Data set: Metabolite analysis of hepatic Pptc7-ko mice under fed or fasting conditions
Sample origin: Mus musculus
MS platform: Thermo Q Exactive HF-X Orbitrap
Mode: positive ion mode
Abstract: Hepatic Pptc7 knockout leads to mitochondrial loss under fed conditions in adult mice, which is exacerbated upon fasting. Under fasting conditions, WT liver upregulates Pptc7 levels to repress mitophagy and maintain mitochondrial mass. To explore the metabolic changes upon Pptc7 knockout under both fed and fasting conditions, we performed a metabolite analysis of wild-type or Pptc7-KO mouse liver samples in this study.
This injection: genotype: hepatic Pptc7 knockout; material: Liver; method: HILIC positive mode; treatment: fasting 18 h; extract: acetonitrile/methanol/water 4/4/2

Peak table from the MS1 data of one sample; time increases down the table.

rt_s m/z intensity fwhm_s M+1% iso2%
2 165.113 5.8e5 27 - -
2 189.970 3.1e5 26 - -
4 123.055 1.1e6 27 - -
5 164.967 5.2e5 27 - -
6 146.117 3.0e5 26 - -
12 160.097 4.1e5 26 - -
12 701.408 1.4e6 28 - -
14 166.097 6.3e5 25 - -
14 158.096 4.2e5 26 - -
14 143.081 3.7e5 26 - -
18 125.071 7.6e5 26 - -
19 123.941 2.5e6 27 - -
19 136.940 9.9e5 28 - -
19 186.995 9.4e5 28 - -
19 142.122 6.1e5 27 - -
19 463.850 3.2e5 25 - -
20 148.993 3.3e6 26 - -
20 146.019 3.0e6 28 - -
20 139.914 2.5e6 28 - -
20 128.107 7.1e5 28 - -
20 233.971 4.3e5 24 - -
20 141.913 4.2e5 26 - -
20 190.020 4.1e5 26 - -
21 540.306 2.9e5 3 - -
25 687.441 4.9e5 26 - -
25 694.495 9.7e5 27 - -
26 475.296 3.1e6 3 33 -
26 415.211 2.1e6 27 - -
26 708.511 1.6e6 27 - -
26 318.300 7.3e5 28 - -
26 256.299 2.7e5 14 - -
27 138.128 1.5e6 28 - -
27 487.296 1.3e6 3 - -
27 118.086 9.3e5 28 - -
27 736.541 3.3e5 3 - -
27 269.226 2.3e6 2 - -
27 575.504 1.9e6 2 - -
27 341.265 1.7e6 2 - -
27 369.297 1.1e6 2 - -
27 573.487 1.1e6 2 - -
27 892.736 8.4e5 2 66 -
27 944.767 8.2e5 2 86 -
27 656.581 7.3e5 2 - -
27 842.721 6.4e5 2 - -
27 439.378 4.7e5 2 - -
28 339.289 3.5e6 2 - -
28 658.539 3.5e6 2 - -
28 870.752 3.4e6 2 - -
28 144.982 3.3e6 31 - -
28 313.273 3.0e6 2 - -
28 615.496 2.9e6 2 - -
28 408.368 2.9e6 2 - -
28 636.555 2.6e6 2 - -
28 900.797 2.1e6 2 - -
28 894.752 2.1e6 4 59 -
28 641.511 2.1e6 2 - -
28 601.518 2.0e6 4 43 -
28 599.503 1.8e6 2 41 -
28 868.737 1.6e6 2 58 -
28 922.782 1.5e6 2 48 -
28 146.980 1.5e6 33 - -
28 921.772 1.5e6 2 - -
28 413.323 1.4e6 2 - -
28 577.518 1.1e6 2 - -
28 848.766 1.1e6 2 - -
28 918.752 9.6e5 2 75 -
28 614.483 8.8e5 2 - -
28 845.740 8.0e5 2 - -
28 684.610 6.9e5 2 - -
28 947.787 5.6e5 2 - -
28 818.721 4.8e5 2 - -
28 264.090 3.2e6 3 - -
28 417.253 2.9e6 3 - -
29 358.248 3.2e6 3 - -
29 96.158 2.0e6 3 - -
29 96.156 1.8e6 3 - -
30 266.128 3.1e6 3 - -
30 361.235 2.6e6 3 - -
30 628.601 2.2e6 3 - -
30 194.009 2.1e6 6 - -
30 313.198 1.8e6 3 - -
30 301.170 1.7e6 3 - -
31 380.336 3.3e6 3 - -
31 181.101 2.5e6 3 - -
31 528.270 3.0e6 3 - -
31 85.029 2.9e6 3 - -
31 363.310 2.4e6 2 - -
31 573.379 2.4e6 5 - -
31 550.265 1.9e6 3 - -
31 294.242 1.8e6 4 - -
31 828.418 1.7e6 2 - -
31 296.258 1.7e6 3 - -
31 98.754 1.7e6 3 - -
31 138.128 1.6e6 5 - -
31 270.242 1.3e6 4 - -
32 552.482 3.1e6 2 - -
32 83.050 3.0e6 2 - -
32 129.055 2.9e6 4 - -
32 111.044 2.7e6 3 - -
32 414.656 2.5e6 3 - -
